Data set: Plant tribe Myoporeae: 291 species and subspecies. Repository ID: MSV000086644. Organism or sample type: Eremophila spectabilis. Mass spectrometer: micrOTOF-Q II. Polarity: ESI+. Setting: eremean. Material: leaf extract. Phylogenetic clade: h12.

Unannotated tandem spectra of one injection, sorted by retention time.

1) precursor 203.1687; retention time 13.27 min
81.0704 (243)  91.0546 (458)  95.0866 (502)  105.0713 (999)  107.0855 (239)  109.1007 (284)  119.0844 (378)  121.1009 (205)  145.1000 (216)  147.1154 (347)

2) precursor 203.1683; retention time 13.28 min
67.0545 (228)  81.0701 (394)  91.0543 (481)  93.0703 (322)  95.0869 (539)  105.0698 (999)  107.0834 (265)  119.0845 (541)  133.0984 (341)  147.1151 (347)

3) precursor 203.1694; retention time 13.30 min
67.0541 (308)  81.0705 (273)  91.0555 (465)  93.0696 (348)  95.0860 (601)  105.0698 (999)  107.0859 (332)  119.0860 (569)  133.0997 (463)  147.1163 (504)

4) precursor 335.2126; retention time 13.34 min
69.0335 (157)  121.0982 (164)  139.0727 (185)  181.0834 (341)  187.1452 (451)  271.2083 (220)  289.2140 (999)  290.2148 (195)  299.1989 (262)  317.2112 (326)

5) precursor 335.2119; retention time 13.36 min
69.0315 (171)  115.0369 (200)  181.0848 (214)  187.1468 (255)  203.1802 (182)  271.2006 (319)  289.2149 (999)  290.2237 (376)  299.1971 (172)  317.2080 (465)

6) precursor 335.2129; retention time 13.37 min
115.0376 (164)  173.1318 (177)  181.0851 (445)  187.1503 (267)  201.1623 (141)  271.2068 (195)  289.2148 (999)  290.2187 (209)  299.2061 (196)  317.2102 (464)

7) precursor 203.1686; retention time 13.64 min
79.0541 (142)  91.0526 (243)  93.0709 (156)  95.0836 (208)  105.0699 (999)  119.0836 (681)  131.0853 (177)  133.0990 (196)  145.1008 (145)  147.1153 (459)

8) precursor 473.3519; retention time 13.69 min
123.0790 (36)  191.1788 (31)  219.1753 (167)  220.1767 (25)  237.1844 (999)  238.1882 (178)

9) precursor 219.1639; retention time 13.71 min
93.0694 (282)  97.0646 (293)  107.0852 (226)  109.1004 (288)  111.0810 (868)  119.0857 (220)  121.1017 (230)  163.1093 (412)  189.1262 (766)  204.1499 (999)

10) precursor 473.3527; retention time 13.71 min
123.0794 (41)  191.1779 (24)  219.1732 (159)  220.1806 (22)  237.1841 (999)  238.1885 (140)

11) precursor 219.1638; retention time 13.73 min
93.0697 (258)  97.0641 (319)  105.0684 (256)  107.0860 (232)  109.1007 (237)  111.0802 (999)  121.1009 (316)  163.1099 (364)  189.1263 (980)  204.1496 (980)

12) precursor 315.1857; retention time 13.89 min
185.0921 (217)  211.1500 (139)  213.1286 (139)  225.1290 (125)  227.1425 (453)  239.1420 (999)  240.1470 (210)  241.1571 (356)  269.1880 (249)  297.1906 (185)

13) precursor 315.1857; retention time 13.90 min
185.0947 (221)  213.1234 (198)  225.1285 (163)  227.1446 (365)  228.1446 (124)  239.1414 (999)  240.1459 (180)  241.1606 (403)  269.1914 (344)  297.1806 (175)

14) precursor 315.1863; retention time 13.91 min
185.0938 (227)  213.1273 (145)  225.1231 (178)  227.1432 (380)  228.1470 (116)  239.1423 (999)  240.1449 (172)  241.1573 (336)  269.1889 (217)  297.1833 (173)

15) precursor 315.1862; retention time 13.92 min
185.0946 (294)  199.1123 (151)  213.1286 (298)  227.1430 (488)  239.1410 (999)  240.1467 (265)  241.1589 (439)  269.1899 (281)  279.1726 (127)  297.1877 (148)

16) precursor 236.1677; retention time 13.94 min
81.0693 (431)  93.0698 (744)  95.0851 (612)  97.0640 (603)  107.0844 (710)  109.1010 (580)  111.0801 (647)  121.1006 (793)  123.0795 (999)  135.1153 (419)

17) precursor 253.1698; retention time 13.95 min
95.0838 (268)  107.0846 (145)  109.0648 (130)  110.0774 (102)  123.0792 (863)  124.0877 (999)  125.0904 (189)  137.0952 (111)  138.1053 (128)  177.1241 (85)

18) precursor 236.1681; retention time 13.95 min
81.0695 (511)  93.0689 (699)  95.0855 (690)  97.0645 (598)  107.0852 (837)  109.1016 (511)  111.0797 (617)  121.1001 (648)  123.0797 (999)  135.1156 (490)

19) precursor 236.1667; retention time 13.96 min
81.0698 (432)  93.0692 (559)  95.0855 (559)  97.0642 (451)  107.0852 (757)  109.1005 (482)  111.0812 (581)  121.1012 (579)  123.0800 (999)  135.1172 (337)

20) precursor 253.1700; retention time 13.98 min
95.0841 (186)  107.0857 (55)  109.0635 (194)  110.0702 (80)  123.0802 (895)  124.0873 (999)  125.0925 (169)  137.0966 (88)  138.1015 (176)  177.1281 (77)

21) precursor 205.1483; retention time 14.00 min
69.0343 (453)  83.0462 (443)  95.0848 (485)  105.0677 (609)  107.0856 (606)  121.1023 (511)  135.0786 (999)  145.1019 (938)  175.1099 (775)  190.1339 (770)

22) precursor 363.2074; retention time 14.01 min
69.0329 (201)  101.0600 (196)  129.0533 (999)  139.0738 (179)  151.0740 (566)  175.0719 (202)  217.1594 (284)  219.1384 (186)  285.1814 (178)  313.1811 (250)

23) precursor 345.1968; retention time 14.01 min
129.0541 (547)  139.0750 (425)  175.1115 (827)  217.1214 (672)  239.1422 (303)  243.1396 (270)  285.1824 (399)  295.1713 (400)  313.1789 (999)  314.1855 (269)

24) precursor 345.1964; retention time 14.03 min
101.0604 (314)  129.0551 (599)  139.0767 (475)  175.1121 (886)  217.1227 (574)  239.1418 (441)  243.1414 (215)  267.1714 (204)  295.1670 (685)  313.1818 (999)

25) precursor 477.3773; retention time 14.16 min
161.1335 (77)  193.1918 (94)  203.1795 (327)  204.1799 (67)  219.1699 (103)  221.1900 (999)  222.1949 (157)  237.1794 (95)  238.1897 (64)  239.1996 (80)

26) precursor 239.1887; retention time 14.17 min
81.0692 (331)  93.0698 (370)  95.0847 (380)  97.0654 (304)  107.0847 (405)  109.1008 (315)  111.0802 (999)  119.0846 (232)  121.1003 (395)  123.0802 (483)

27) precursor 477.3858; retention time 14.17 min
149.1459 (66)  161.1299 (87)  167.1422 (76)  203.1795 (351)  217.1596 (64)  221.1898 (999)  222.1983 (216)  237.1865 (171)  239.1989 (121)  274.1173 (68)

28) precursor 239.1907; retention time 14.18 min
81.0695 (314)  93.0698 (374)  95.0860 (448)  97.0645 (361)  105.0707 (355)  107.0857 (450)  109.1017 (346)  111.0800 (999)  121.1001 (472)  123.0795 (533)

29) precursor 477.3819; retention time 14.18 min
95.0856 (92)  109.1017 (90)  123.1144 (58)  147.1198 (68)  203.1846 (308)  221.1887 (999)  222.1975 (166)  237.1828 (120)  238.2058 (57)  239.1970 (80)

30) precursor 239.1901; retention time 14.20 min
69.0686 (274)  81.0687 (304)  93.0707 (321)  95.0848 (393)  97.0647 (353)  107.0872 (341)  109.0999 (363)  111.0794 (999)  121.1014 (425)  123.0802 (535)
